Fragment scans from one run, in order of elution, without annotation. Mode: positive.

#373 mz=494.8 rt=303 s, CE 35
mass=453.8, height=100
mass=471.5, height=9

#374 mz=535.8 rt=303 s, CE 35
mass=492.8, height=100
mass=462.8, height=93
mass=492.0, height=29
mass=480.8, height=24
mass=462.0, height=19
mass=510.7, height=16
mass=494.8, height=14
mass=509.9, height=10
mass=494.2, height=7
mass=390.8, height=7
mass=489.7, height=4
mass=490.8, height=4
mass=498.4, height=4
mass=520.6, height=4
mass=512.1, height=3
mass=390.0, height=3
mass=514.0, height=3
mass=460.7, height=3
mass=509.0, height=3
mass=408.9, height=3

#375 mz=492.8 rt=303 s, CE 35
mass=451.9, height=100
mass=469.4, height=11
mass=483.7, height=2

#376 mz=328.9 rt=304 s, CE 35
mass=287.9, height=100
mass=308.2, height=37
mass=251.0, height=26
mass=305.8, height=25
mass=317.3, height=15
mass=319.6, height=12
mass=253.0, height=10
mass=271.2, height=7
mass=311.1, height=6
mass=293.1, height=5
mass=220.2, height=4
mass=318.0, height=4
mass=144.1, height=3
mass=229.0, height=3
mass=268.4, height=3
mass=307.0, height=2

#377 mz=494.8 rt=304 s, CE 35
mass=454.9, height=100
mass=488.0, height=89
mass=472.7, height=27
mass=477.9, height=27
mass=450.4, height=24
mass=452.9, height=24
mass=474.4, height=22
mass=467.7, height=22
mass=476.4, height=17
mass=453.9, height=8
mass=415.8, height=4
mass=435.0, height=3
mass=473.8, height=3

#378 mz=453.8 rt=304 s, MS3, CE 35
mass=363.8, height=100
mass=408.8, height=42
mass=415.9, height=9
mass=379.9, height=8
mass=439.0, height=6
mass=319.2, height=5
mass=425.6, height=3
mass=411.9, height=2
mass=378.1, height=2

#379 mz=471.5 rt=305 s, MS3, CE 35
mass=256.5, height=100
mass=459.3, height=94

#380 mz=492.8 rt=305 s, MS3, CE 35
mass=277.8, height=100
mass=226.5, height=34

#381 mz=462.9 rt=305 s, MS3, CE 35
mass=316.4, height=100

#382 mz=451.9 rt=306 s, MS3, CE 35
mass=361.8, height=100
mass=389.9, height=50

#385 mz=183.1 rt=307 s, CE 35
mass=164.9, height=100
mass=146.9, height=46
mass=141.8, height=27
mass=129.0, height=11

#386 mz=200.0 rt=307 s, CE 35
mass=158.9, height=100
mass=181.8, height=5

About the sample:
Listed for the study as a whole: food metagenome, blank sample
MS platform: LTQ-FT (Thermo Fisher Scientific)
Sample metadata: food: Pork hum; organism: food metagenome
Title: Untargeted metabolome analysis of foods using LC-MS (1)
